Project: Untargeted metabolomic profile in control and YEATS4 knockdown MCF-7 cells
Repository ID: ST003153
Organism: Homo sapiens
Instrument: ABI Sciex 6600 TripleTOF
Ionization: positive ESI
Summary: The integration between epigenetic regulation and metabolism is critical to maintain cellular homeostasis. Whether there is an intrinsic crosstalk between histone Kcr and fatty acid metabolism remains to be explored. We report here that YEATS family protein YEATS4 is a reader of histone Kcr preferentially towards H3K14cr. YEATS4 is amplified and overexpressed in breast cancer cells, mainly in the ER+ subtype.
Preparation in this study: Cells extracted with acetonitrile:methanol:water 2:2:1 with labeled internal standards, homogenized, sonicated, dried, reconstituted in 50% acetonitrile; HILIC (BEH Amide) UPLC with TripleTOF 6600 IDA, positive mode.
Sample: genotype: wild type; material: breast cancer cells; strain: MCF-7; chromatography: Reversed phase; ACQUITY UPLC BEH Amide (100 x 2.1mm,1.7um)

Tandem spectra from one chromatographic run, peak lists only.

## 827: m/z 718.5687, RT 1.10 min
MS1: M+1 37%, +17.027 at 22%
++++ [over 70%] at m/z 184.079, 718.565.

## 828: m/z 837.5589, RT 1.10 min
+ [up to 10%] at m/z 185.080, 577.540, 752.558.
++++ [over 70%] at m/z 184.079, 718.565.

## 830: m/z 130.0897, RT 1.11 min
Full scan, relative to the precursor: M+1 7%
++++ [over 70%] at m/z 70.068.

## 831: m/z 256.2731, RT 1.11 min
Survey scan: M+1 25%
+ [up to 10%] at m/z 44.903, 60.081, 71.088, 77.037, 102.093, 133.093, 256.272.
+++ [30 to 70%] at m/z 45.036, 89.062.
++++ [over 70%] at m/z 70.067.

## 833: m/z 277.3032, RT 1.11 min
+ [up to 10%] at m/z 70.068, 88.078, 106.089.
++ [10 to 30%] at m/z 256.272.
++++ [over 70%] at m/z 274.284.

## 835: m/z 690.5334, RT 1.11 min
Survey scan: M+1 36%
+ [up to 10%] at m/z 86.092, 185.118, 185.985, 236.794, 280.277, 337.177.
++ [10 to 30%] at m/z 548.511.
+++ [30 to 70%] at m/z 547.491.
++++ [over 70%] at m/z 184.076, 549.499.

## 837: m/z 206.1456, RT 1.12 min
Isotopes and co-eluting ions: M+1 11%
++ [10 to 30%] at m/z 41.043, 43.018, 56.016, 67.053, 69.071, 74.027, 84.048.
+++ [30 to 70%] at m/z 95.051.
++++ [over 70%] at m/z 58.067, 76.078.

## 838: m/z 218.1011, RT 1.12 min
+ [up to 10%] at m/z 44.054, 45.033, 58.996, 71.090, 74.027, 130.071, 147.056, 157.080.
++ [10 to 30%] at m/z 118.065.
++++ [over 70%] at m/z 145.084.

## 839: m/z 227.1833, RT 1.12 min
++ [10 to 30%] at m/z 71.901, 97.059, 99.068.
+++ [30 to 70%] at m/z 69.070, 73.070, 77.040, 114.102, 145.080, 209.177.
++++ [over 70%] at m/z 96.081.

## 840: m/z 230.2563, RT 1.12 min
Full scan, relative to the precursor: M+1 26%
++++ [over 70%] at m/z 43.057, 44.050, 47.928, 57.072, 60.050, 83.994, 85.107, 99.053, 100.030, 111.059.

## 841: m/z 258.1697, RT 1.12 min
+ [up to 10%] at m/z 63.938, 67.084, 73.016, 74.004, 83.085.
++ [10 to 30%] at m/z 86.100, 117.077, 157.087.
+++ [30 to 70%] at m/z 144.083.
++++ [over 70%] at m/z 70.068.

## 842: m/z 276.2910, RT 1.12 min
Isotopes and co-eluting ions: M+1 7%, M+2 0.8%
+ [up to 10%] at m/z 57.072, 70.067, 84.084, 89.080, 106.090, 107.092, 117.074.
++ [10 to 30%] at m/z 88.079, 258.281.
++++ [over 70%] at m/z 276.289.

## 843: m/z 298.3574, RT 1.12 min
++ [10 to 30%] at m/z 74.100, 106.087, 107.089, 109.104, 149.106, 258.281.
+++ [30 to 70%] at m/z 81.072, 136.067, 298.359.
++++ [over 70%] at m/z 276.289.

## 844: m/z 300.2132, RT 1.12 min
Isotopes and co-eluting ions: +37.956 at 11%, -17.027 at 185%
+ [up to 10%] at m/z 59.891, 70.068, 71.051, 81.072.
++ [10 to 30%] at m/z 56.050, 133.093, 264.280, 282.283.
+++ [30 to 70%] at m/z 45.035.
++++ [over 70%] at m/z 89.062.

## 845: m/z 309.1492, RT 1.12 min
++ [10 to 30%] at m/z 55.045, 59.051, 64.075.
+++ [30 to 70%] at m/z 89.043, 117.039, 124.090, 164.084, 281.137.
++++ [over 70%] at m/z 122.078, 193.117.

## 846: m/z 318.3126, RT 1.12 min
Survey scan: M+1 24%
+ [up to 10%] at m/z 57.069, 70.064, 71.089, 102.099, 121.049, 282.276, 300.306.
++ [10 to 30%] at m/z 88.079.
++++ [over 70%] at m/z 256.270, 318.313.

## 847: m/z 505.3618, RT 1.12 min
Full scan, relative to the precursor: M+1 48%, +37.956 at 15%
+ [up to 10%] at m/z 40.018, 48.909, 77.035, 88.079.
++ [10 to 30%] at m/z 70.067, 333.360, 376.285.
+++ [30 to 70%] at m/z 256.279, 318.320.
++++ [over 70%] at m/z 130.093.

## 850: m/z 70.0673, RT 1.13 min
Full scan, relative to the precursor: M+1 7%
++ [10 to 30%] at m/z 40.008, 42.253, 43.034, 43.547, 45.137, 47.508, 53.019, 68.056.
+++ [30 to 70%] at m/z 42.034.
++++ [over 70%] at m/z 70.068.

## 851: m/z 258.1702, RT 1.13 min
+ [up to 10%] at m/z 57.071, 58.065, 91.058, 105.075, 117.074, 130.064, 159.117, 223.983.
++ [10 to 30%] at m/z 144.087.
++++ [over 70%] at m/z 70.067.

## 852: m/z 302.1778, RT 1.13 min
+++ [30 to 70%] at m/z 49.967, 71.089, 88.075, 102.055, 106.089, 130.075, 156.090, 168.088, 285.154.
++++ [over 70%] at m/z 171.101.

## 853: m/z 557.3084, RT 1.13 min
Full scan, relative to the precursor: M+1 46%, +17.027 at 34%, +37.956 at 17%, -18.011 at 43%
++ [10 to 30%] at m/z 102.990, 118.068, 155.021, 173.964, 177.116, 178.120.
+++ [30 to 70%] at m/z 229.051, 269.231, 311.254.
++++ [over 70%] at m/z 385.296.

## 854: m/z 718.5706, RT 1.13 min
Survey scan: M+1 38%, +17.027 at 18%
++++ [over 70%] at m/z 184.079, 718.565.

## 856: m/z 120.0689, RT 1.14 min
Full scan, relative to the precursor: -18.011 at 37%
+ [up to 10%] at m/z 43.018.
+++ [30 to 70%] at m/z 42.035.
++++ [over 70%] at m/z 60.046.

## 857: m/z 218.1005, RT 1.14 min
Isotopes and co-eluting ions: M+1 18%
+ [up to 10%] at m/z 147.059.
++ [10 to 30%] at m/z 118.070.
++++ [over 70%] at m/z 145.078.

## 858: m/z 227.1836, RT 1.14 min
++ [10 to 30%] at m/z 43.018, 69.074, 77.017, 79.057, 97.068, 107.091, 113.110, 145.087.
+++ [30 to 70%] at m/z 96.082.
++++ [over 70%] at m/z 114.096.

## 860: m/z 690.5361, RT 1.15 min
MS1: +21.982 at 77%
+ [up to 10%] at m/z 261.034, 280.279, 312.278, 424.185, 454.298, 484.393, 547.499, 548.493.
+++ [30 to 70%] at m/z 549.520.
++++ [over 70%] at m/z 184.079.

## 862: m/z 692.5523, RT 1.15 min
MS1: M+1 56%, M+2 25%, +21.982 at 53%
+++ [30 to 70%] at m/z 692.549.
++++ [over 70%] at m/z 184.079.

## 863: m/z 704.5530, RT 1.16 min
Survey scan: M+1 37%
+++ [30 to 70%] at m/z 704.550.
++++ [over 70%] at m/z 184.079.

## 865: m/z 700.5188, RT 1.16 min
+ [up to 10%] at m/z 57.071, 98.092, 139.937, 200.064, 207.042, 221.090, 281.306, 282.061.
++ [10 to 30%] at m/z 559.502.
++++ [over 70%] at m/z 184.077.

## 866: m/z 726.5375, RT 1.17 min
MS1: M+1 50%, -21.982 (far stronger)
+ [up to 10%] at m/z 86.097, 88.029, 146.986, 167.826, 521.480, 543.457, 585.504.
++ [10 to 30%] at m/z 667.455.
+++ [30 to 70%] at m/z 184.077.
++++ [over 70%] at m/z 726.535.

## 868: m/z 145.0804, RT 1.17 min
++ [10 to 30%] at m/z 70.071, 77.015, 91.060, 93.920, 97.070, 100.084, 114.974, 117.062.
+++ [30 to 70%] at m/z 118.068.
++++ [over 70%] at m/z 62.931.

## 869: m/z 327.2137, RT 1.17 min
+ [up to 10%] at m/z 77.021, 80.976, 95.866, 132.067, 133.058, 134.120, 135.928, 145.077, 215.028.
++++ [over 70%] at m/z 98.987.

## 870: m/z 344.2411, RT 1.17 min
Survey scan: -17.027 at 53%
++ [10 to 30%] at m/z 45.938, 81.885, 84.924, 98.856, 122.065.
+++ [30 to 70%] at m/z 133.095, 327.096.
++++ [over 70%] at m/z 45.033, 89.062, 98.986.

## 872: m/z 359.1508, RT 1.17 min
++ [10 to 30%] at m/z 52.917, 95.015, 135.890, 145.106, 181.069.
+++ [30 to 70%] at m/z 243.091, 270.871, 285.109, 355.074.
++++ [over 70%] at m/z 261.028.

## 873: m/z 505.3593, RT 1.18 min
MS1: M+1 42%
+ [up to 10%] at m/z 43.934, 120.832, 127.924, 156.004, 170.201, 181.126.
++ [10 to 30%] at m/z 70.065, 235.138, 376.282.
++++ [over 70%] at m/z 130.091.

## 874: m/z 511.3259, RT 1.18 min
++ [10 to 30%] at m/z 55.897, 57.053, 85.095, 97.103, 124.050, 136.072, 139.100.
+++ [30 to 70%] at m/z 130.080, 310.971.
++++ [over 70%] at m/z 339.301.

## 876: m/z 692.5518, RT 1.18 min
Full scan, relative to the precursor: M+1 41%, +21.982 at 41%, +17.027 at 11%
++ [10 to 30%] at m/z 547.491.
+++ [30 to 70%] at m/z 692.547.
++++ [over 70%] at m/z 184.077.

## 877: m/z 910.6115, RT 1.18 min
+ [up to 10%] at m/z 92.001, 155.094, 164.014, 169.956, 185.076, 191.103, 198.040.
++ [10 to 30%] at m/z 663.597.
+++ [30 to 70%] at m/z 692.550.
++++ [over 70%] at m/z 184.075.

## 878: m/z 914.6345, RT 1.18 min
+ [up to 10%] at m/z 218.180, 219.957.
++ [10 to 30%] at m/z 125.003, 207.997, 413.893, 423.937, 602.534, 834.645.
+++ [30 to 70%] at m/z 184.083.
++++ [over 70%] at m/z 910.663.

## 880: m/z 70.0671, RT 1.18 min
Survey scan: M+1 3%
+ [up to 10%] at m/z 40.657, 41.026, 42.618, 42.794, 44.050, 45.625.
++ [10 to 30%] at m/z 42.036, 43.055, 68.052.
++++ [over 70%] at m/z 70.068.

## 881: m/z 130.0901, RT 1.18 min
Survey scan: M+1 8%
++++ [over 70%] at m/z 70.067.

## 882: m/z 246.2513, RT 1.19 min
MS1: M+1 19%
+ [up to 10%] at m/z 43.055, 44.051, 57.070, 102.094, 106.087, 136.069, 228.241.
++ [10 to 30%] at m/z 88.078, 246.255.
++++ [over 70%] at m/z 70.067.

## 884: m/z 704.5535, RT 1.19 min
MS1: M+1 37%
+++ [30 to 70%] at m/z 704.552.
++++ [over 70%] at m/z 184.079.

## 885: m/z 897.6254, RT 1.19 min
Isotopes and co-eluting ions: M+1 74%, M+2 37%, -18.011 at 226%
+ [up to 10%] at m/z 897.623.
+++ [30 to 70%] at m/z 184.081.
++++ [over 70%] at m/z 704.548.

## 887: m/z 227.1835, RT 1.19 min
+++ [30 to 70%] at m/z 71.050, 101.989, 113.112, 114.104, 148.015, 164.084.
++++ [over 70%] at m/z 69.070, 96.088, 195.928, 227.183.

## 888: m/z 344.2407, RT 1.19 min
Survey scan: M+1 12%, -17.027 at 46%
+ [up to 10%] at m/z 73.068, 116.077, 175.002, 177.122, 265.014, 327.106.
++ [10 to 30%] at m/z 98.986.
+++ [30 to 70%] at m/z 45.035, 133.090.
++++ [over 70%] at m/z 89.062.

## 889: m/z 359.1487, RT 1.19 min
+++ [30 to 70%] at m/z 42.989, 45.033, 59.013, 89.062, 99.045, 101.994, 105.869.
++++ [over 70%] at m/z 115.039, 243.091, 285.097.

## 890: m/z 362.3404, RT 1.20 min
++ [10 to 30%] at m/z 42.045, 67.892, 86.096, 102.120, 133.105, 139.128, 158.983, 191.087.
+++ [30 to 70%] at m/z 300.304.
++++ [over 70%] at m/z 362.336.

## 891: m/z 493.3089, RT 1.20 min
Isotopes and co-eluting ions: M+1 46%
+++ [30 to 70%] at m/z 75.039, 101.960, 109.082, 133.178, 155.022, 170.889, 195.153, 250.254, 260.964.
++++ [over 70%] at m/z 339.311.

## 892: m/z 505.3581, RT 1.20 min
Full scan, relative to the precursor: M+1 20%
+ [up to 10%] at m/z 73.049, 84.982, 159.073, 166.204, 181.935, 197.096, 211.954.
++ [10 to 30%] at m/z 70.070, 376.276.
++++ [over 70%] at m/z 130.092.

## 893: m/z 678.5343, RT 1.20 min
++ [10 to 30%] at m/z 86.096, 106.076, 130.080, 169.043, 258.123, 274.051, 281.047, 286.311.
++++ [over 70%] at m/z 184.077, 678.535.

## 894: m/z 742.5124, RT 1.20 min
+ [up to 10%] at m/z 54.994, 67.056, 68.970, 86.097, 599.519, 678.524.
++ [10 to 30%] at m/z 600.525, 683.453.
++++ [over 70%] at m/z 184.077, 601.548.

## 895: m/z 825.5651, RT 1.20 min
++ [10 to 30%] at m/z 156.976, 159.039, 164.181, 191.922, 192.978.
+++ [30 to 70%] at m/z 683.446, 807.588.
++++ [over 70%] at m/z 184.083, 601.534, 742.571.

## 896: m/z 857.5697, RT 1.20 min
+ [up to 10%] at m/z 146.162, 151.071, 176.007, 202.157, 226.931, 233.149.
++ [10 to 30%] at m/z 185.082, 476.959, 825.624.
++++ [over 70%] at m/z 184.083.

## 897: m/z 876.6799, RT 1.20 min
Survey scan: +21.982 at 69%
++ [10 to 30%] at m/z 112.034, 230.794, 365.411, 515.710, 579.548, 601.221, 735.572.
+++ [30 to 70%] at m/z 184.077.
++++ [over 70%] at m/z 857.628, 876.668.

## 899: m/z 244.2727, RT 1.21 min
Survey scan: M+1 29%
++ [10 to 30%] at m/z 43.054, 43.937, 74.028, 76.078, 100.113, 144.071, 199.084.
+++ [30 to 70%] at m/z 57.071, 58.068.
++++ [over 70%] at m/z 130.069.

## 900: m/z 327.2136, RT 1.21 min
+ [up to 10%] at m/z 80.981, 89.064, 122.077, 123.083, 153.083, 171.084, 175.003, 185.099, 215.036.
++++ [over 70%] at m/z 98.987.

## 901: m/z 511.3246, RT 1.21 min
+ [up to 10%] at m/z 132.061, 133.863, 135.085, 136.062, 143.031, 145.084, 151.031.
++ [10 to 30%] at m/z 71.090, 163.154.
++++ [over 70%] at m/z 339.301.

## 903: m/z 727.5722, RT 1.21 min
+ [up to 10%] at m/z 60.998, 130.872, 135.052.
++ [10 to 30%] at m/z 185.083, 544.463, 561.515, 586.521, 668.454, 702.531.
++++ [over 70%] at m/z 184.079.

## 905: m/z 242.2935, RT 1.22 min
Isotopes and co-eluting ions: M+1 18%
++ [10 to 30%] at m/z 45.034, 55.020, 57.075, 75.046, 79.053, 91.056, 108.046.
+++ [30 to 70%] at m/z 43.054, 71.088.
++++ [over 70%] at m/z 242.292.

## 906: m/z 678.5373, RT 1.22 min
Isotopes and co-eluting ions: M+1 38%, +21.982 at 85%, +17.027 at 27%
+ [up to 10%] at m/z 57.054, 118.066, 153.957, 264.833, 302.996, 320.817, 355.186, 583.302.
+++ [30 to 70%] at m/z 678.542.
++++ [over 70%] at m/z 184.081.

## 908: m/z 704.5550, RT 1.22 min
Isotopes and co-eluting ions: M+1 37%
+++ [30 to 70%] at m/z 704.555.
++++ [over 70%] at m/z 184.081.

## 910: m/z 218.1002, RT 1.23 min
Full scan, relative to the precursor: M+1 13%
+ [up to 10%] at m/z 130.069, 157.080.
++ [10 to 30%] at m/z 118.067, 147.061.
++++ [over 70%] at m/z 145.079.

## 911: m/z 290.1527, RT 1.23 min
+ [up to 10%] at m/z 56.050, 57.071, 58.068, 118.087, 145.082.
++ [10 to 30%] at m/z 74.059, 88.076, 122.084, 272.267.
++++ [over 70%] at m/z 242.255.

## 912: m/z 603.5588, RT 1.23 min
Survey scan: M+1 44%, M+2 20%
+ [up to 10%] at m/z 83.088, 95.088, 97.104, 99.085, 109.105, 111.119, 121.104, 135.119.
++ [10 to 30%] at m/z 265.261.
++++ [over 70%] at m/z 603.555.

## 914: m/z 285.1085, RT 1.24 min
++ [10 to 30%] at m/z 69.033, 83.051, 107.084, 159.096, 171.099, 186.106, 268.104.
+++ [30 to 70%] at m/z 242.102, 285.109.
++++ [over 70%] at m/z 214.108.

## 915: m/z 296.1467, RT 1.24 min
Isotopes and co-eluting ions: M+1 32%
+ [up to 10%] at m/z 57.070, 59.053, 101.062, 136.065, 296.151.
++ [10 to 30%] at m/z 87.045, 149.027, 150.084.
++++ [over 70%] at m/z 164.098.

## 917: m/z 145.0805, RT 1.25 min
++ [10 to 30%] at m/z 86.064, 91.892, 100.075, 116.050, 117.062, 128.059.
+++ [30 to 70%] at m/z 91.060, 118.066, 145.079.
++++ [over 70%] at m/z 62.930.

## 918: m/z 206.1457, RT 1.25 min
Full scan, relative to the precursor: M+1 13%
++ [10 to 30%] at m/z 41.041, 43.018, 57.070, 67.055, 69.071, 84.047, 85.066.
+++ [30 to 70%] at m/z 58.068, 74.024.
++++ [over 70%] at m/z 76.078.

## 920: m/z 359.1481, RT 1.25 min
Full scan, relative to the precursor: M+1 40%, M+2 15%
++ [10 to 30%] at m/z 45.037, 57.035, 67.054, 71.056, 98.987, 198.076.
+++ [30 to 70%] at m/z 73.029, 117.057, 285.109.
++++ [over 70%] at m/z 243.093.

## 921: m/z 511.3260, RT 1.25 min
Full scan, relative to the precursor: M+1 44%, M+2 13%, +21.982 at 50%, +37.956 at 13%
++ [10 to 30%] at m/z 75.036, 85.065, 89.066, 95.090, 108.926, 111.116, 135.121, 263.168, 376.271.
++++ [over 70%] at m/z 339.303.

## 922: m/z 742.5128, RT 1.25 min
+ [up to 10%] at m/z 86.100, 162.957, 349.716, 422.804.
++ [10 to 30%] at m/z 339.298, 599.515, 600.531, 683.445.
++++ [over 70%] at m/z 184.079, 601.540.

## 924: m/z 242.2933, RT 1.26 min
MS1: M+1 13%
+ [up to 10%] at m/z 41.040.
++ [10 to 30%] at m/z 43.058, 46.066, 57.071, 69.071, 71.088, 81.072, 85.105, 142.163.
++++ [over 70%] at m/z 242.296.

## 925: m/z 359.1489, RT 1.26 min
++ [10 to 30%] at m/z 57.034, 71.051, 113.070, 201.209, 242.102, 342.110, 359.148.
+++ [30 to 70%] at m/z 73.029, 117.057.
++++ [over 70%] at m/z 243.093.

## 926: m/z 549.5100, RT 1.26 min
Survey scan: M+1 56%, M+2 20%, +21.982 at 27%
+++ [30 to 70%] at m/z 59.052, 69.071, 81.072, 99.088, 111.119, 151.152, 365.418.
++++ [over 70%] at m/z 71.087, 95.089, 109.103.

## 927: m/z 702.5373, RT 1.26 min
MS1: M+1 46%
+ [up to 10%] at m/z 561.508.
+++ [30 to 70%] at m/z 702.531.
++++ [over 70%] at m/z 184.079.

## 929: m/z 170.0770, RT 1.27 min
++ [10 to 30%] at m/z 70.034, 77.040, 92.056, 115.060, 128.053.
+++ [30 to 70%] at m/z 93.062, 116.062, 153.050.
++++ [over 70%] at m/z 143.065, 170.075.

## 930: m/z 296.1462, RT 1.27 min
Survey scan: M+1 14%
+ [up to 10%] at m/z 45.033, 45.987, 57.032, 59.054, 69.033, 77.046, 87.047.
++ [10 to 30%] at m/z 149.026, 150.082.
++++ [over 70%] at m/z 164.104.

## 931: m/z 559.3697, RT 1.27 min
++ [10 to 30%] at m/z 86.070, 87.089, 111.992, 133.088, 134.037, 143.091, 164.098, 171.110.
+++ [30 to 70%] at m/z 343.250.
++++ [over 70%] at m/z 387.299.

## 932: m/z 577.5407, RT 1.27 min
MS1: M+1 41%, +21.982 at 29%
+ [up to 10%] at m/z 57.071, 69.070, 71.088, 81.073, 83.088, 95.089, 239.244, 265.257, 293.894.
++++ [over 70%] at m/z 577.543.

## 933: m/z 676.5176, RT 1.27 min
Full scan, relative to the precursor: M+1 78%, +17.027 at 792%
+ [up to 10%] at m/z 86.078, 91.913, 109.071, 111.081, 117.088, 136.987, 151.904.
++ [10 to 30%] at m/z 535.502, 577.550.
++++ [over 70%] at m/z 184.075.

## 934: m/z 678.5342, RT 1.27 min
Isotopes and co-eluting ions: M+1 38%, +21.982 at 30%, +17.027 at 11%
+ [up to 10%] at m/z 676.523.
+++ [30 to 70%] at m/z 678.542.
++++ [over 70%] at m/z 184.077.

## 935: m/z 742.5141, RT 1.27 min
+ [up to 10%] at m/z 44.050, 86.097, 339.301, 599.516, 600.525, 678.495, 732.594.
++ [10 to 30%] at m/z 683.405.
++++ [over 70%] at m/z 184.075, 601.544.

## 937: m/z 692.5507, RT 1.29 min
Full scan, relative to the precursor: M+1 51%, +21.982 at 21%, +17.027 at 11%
+++ [30 to 70%] at m/z 692.547.
++++ [over 70%] at m/z 184.079.

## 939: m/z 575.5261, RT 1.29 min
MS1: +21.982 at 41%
+ [up to 10%] at m/z 67.056, 83.087, 95.089, 111.119, 121.109, 123.123, 135.121, 237.226, 265.266.
++++ [over 70%] at m/z 575.532.

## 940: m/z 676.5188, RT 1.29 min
+ [up to 10%] at m/z 176.868, 181.175, 192.130, 197.951, 200.787, 541.320, 658.633.
++ [10 to 30%] at m/z 535.486, 575.532.
++++ [over 70%] at m/z 184.081.

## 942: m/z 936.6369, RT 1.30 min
++ [10 to 30%] at m/z 252.303.
+++ [30 to 70%] at m/z 159.126, 423.671, 469.351, 620.099, 642.563, 689.462, 722.314.
++++ [over 70%] at m/z 184.077, 889.666.

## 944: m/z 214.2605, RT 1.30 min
+++ [30 to 70%] at m/z 43.060, 68.065, 68.887, 88.082, 96.088, 137.934, 145.009, 152.888, 165.200.
++++ [over 70%] at m/z 134.143.

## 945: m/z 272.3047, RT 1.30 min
++ [10 to 30%] at m/z 44.050, 71.091, 74.884, 75.031, 85.100, 87.051.
+++ [30 to 70%] at m/z 57.072, 58.067, 104.074.
++++ [over 70%] at m/z 62.061.

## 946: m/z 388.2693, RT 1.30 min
++ [10 to 30%] at m/z 57.069, 71.088, 93.069, 101.065, 111.045, 177.120.
+++ [30 to 70%] at m/z 45.033, 129.061.
++++ [over 70%] at m/z 89.061, 133.090.

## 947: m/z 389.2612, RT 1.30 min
++ [10 to 30%] at m/z 55.044, 59.939, 65.953, 85.112, 90.066.
+++ [30 to 70%] at m/z 101.063, 177.116, 245.904.
++++ [over 70%] at m/z 89.063, 133.093.

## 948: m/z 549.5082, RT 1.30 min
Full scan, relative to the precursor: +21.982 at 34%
++ [10 to 30%] at m/z 109.102, 123.120, 135.123, 137.138, 210.982, 225.093, 278.877, 437.223, 452.369.
++++ [over 70%] at m/z 549.505.

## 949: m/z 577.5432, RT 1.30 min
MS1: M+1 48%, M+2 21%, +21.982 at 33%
+ [up to 10%] at m/z 67.058, 81.076, 83.087, 95.086, 97.106, 109.105, 121.106, 239.246, 265.268.
++++ [over 70%] at m/z 577.537.

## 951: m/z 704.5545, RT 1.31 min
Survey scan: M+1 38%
+++ [30 to 70%] at m/z 704.556.
++++ [over 70%] at m/z 184.079.

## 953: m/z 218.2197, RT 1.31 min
+ [up to 10%] at m/z 146.064, 157.080, 173.073.
++ [10 to 30%] at m/z 118.068, 147.059.
++++ [over 70%] at m/z 145.080.

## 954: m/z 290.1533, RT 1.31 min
+ [up to 10%] at m/z 43.057, 56.051, 57.073, 58.064, 88.078, 122.084, 272.267.
++ [10 to 30%] at m/z 74.062, 118.087.
++++ [over 70%] at m/z 242.257.

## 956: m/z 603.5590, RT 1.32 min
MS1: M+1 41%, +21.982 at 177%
+ [up to 10%] at m/z 65.989, 81.070, 83.090, 95.093, 97.109, 247.259, 355.151, 494.680.
++ [10 to 30%] at m/z 265.259.
++++ [over 70%] at m/z 603.555.

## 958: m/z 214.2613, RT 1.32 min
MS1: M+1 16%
++ [10 to 30%] at m/z 41.040, 43.054, 46.068, 47.072, 48.004, 53.038, 55.057, 56.896.
+++ [30 to 70%] at m/z 57.072.
++++ [over 70%] at m/z 214.260.

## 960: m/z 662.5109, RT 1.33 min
++ [10 to 30%] at m/z 169.860, 172.872, 173.990, 175.141, 176.916.
+++ [30 to 70%] at m/z 103.975, 326.191, 650.926.
++++ [over 70%] at m/z 184.079, 521.484.

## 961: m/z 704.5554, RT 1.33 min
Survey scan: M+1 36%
++++ [over 70%] at m/z 184.081, 704.552.

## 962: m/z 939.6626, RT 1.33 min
+++ [30 to 70%] at m/z 184.081.
++++ [over 70%] at m/z 704.555.

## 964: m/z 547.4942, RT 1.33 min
+ [up to 10%] at m/z 67.054, 69.069, 97.104, 111.119.
++ [10 to 30%] at m/z 81.072, 109.108, 121.106, 123.123, 237.235.
++++ [over 70%] at m/z 547.493.

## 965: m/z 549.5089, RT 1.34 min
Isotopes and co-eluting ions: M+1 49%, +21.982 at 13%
+ [up to 10%] at m/z 57.071, 61.958, 69.070, 83.086, 95.089, 109.106, 135.121, 237.233, 265.261.
++++ [over 70%] at m/z 549.508.

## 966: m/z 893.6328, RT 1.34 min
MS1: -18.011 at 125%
++ [10 to 30%] at m/z 93.096, 137.957, 184.079, 185.085, 187.058, 396.359, 463.057, 512.806, 875.594.
++++ [over 70%] at m/z 893.630.

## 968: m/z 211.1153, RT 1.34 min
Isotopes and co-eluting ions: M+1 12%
+ [up to 10%] at m/z 57.034, 58.070, 68.053.
++ [10 to 30%] at m/z 86.065, 98.065, 125.101, 134.066.
+++ [30 to 70%] at m/z 114.058, 211.112.
++++ [over 70%] at m/z 70.068.

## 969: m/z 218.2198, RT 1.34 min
+ [up to 10%] at m/z 88.079, 91.056, 106.087, 118.066, 130.069, 144.083, 173.075.
++ [10 to 30%] at m/z 147.057, 157.082.
++++ [over 70%] at m/z 145.080.

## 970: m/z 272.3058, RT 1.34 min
+++ [30 to 70%] at m/z 62.066, 75.026, 85.108, 86.062, 104.076.
++++ [over 70%] at m/z 43.054, 44.050, 57.069, 71.085, 145.080.

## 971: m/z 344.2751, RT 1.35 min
+ [up to 10%] at m/z 57.064, 69.070.
++ [10 to 30%] at m/z 98.986, 177.118, 240.281, 327.100, 344.271.
+++ [30 to 70%] at m/z 45.035, 133.088.
++++ [over 70%] at m/z 89.060.

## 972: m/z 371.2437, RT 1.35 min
++ [10 to 30%] at m/z 57.071, 70.065, 73.047, 83.055, 89.063, 104.073.
+++ [30 to 70%] at m/z 71.087, 111.047.
++++ [over 70%] at m/z 101.062, 129.056.

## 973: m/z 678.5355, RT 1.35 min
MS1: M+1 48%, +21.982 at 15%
+++ [30 to 70%] at m/z 678.527.
++++ [over 70%] at m/z 184.079.

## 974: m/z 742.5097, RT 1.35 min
+ [up to 10%] at m/z 599.536, 738.990.
++ [10 to 30%] at m/z 600.531, 678.534, 683.423.
++++ [over 70%] at m/z 184.079, 601.533.

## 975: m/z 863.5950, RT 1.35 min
+ [up to 10%] at m/z 185.085, 601.547, 742.578.
++++ [over 70%] at m/z 184.079.

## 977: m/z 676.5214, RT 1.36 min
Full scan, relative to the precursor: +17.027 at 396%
+ [up to 10%] at m/z 535.498.
+++ [30 to 70%] at m/z 676.515.
++++ [over 70%] at m/z 184.081.

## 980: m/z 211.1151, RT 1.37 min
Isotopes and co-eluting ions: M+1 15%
+ [up to 10%] at m/z 41.040, 94.071, 130.066.
++ [10 to 30%] at m/z 68.051, 122.063.
+++ [30 to 70%] at m/z 86.061, 98.064, 114.060, 211.112.
++++ [over 70%] at m/z 70.067.

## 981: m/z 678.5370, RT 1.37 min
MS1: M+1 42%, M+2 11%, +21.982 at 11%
+++ [30 to 70%] at m/z 678.534.
++++ [over 70%] at m/z 184.081.

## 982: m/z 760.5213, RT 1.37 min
+ [up to 10%] at m/z 185.083.
++++ [over 70%] at m/z 184.079.

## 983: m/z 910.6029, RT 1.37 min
+ [up to 10%] at m/z 185.081.
+++ [30 to 70%] at m/z 184.077.
++++ [over 70%] at m/z 760.609.

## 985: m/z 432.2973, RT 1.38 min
+ [up to 10%] at m/z 40.013, 43.942, 46.916, 51.987.
++ [10 to 30%] at m/z 45.035, 177.120, 184.083, 415.269.
++++ [over 70%] at m/z 89.060, 133.088.
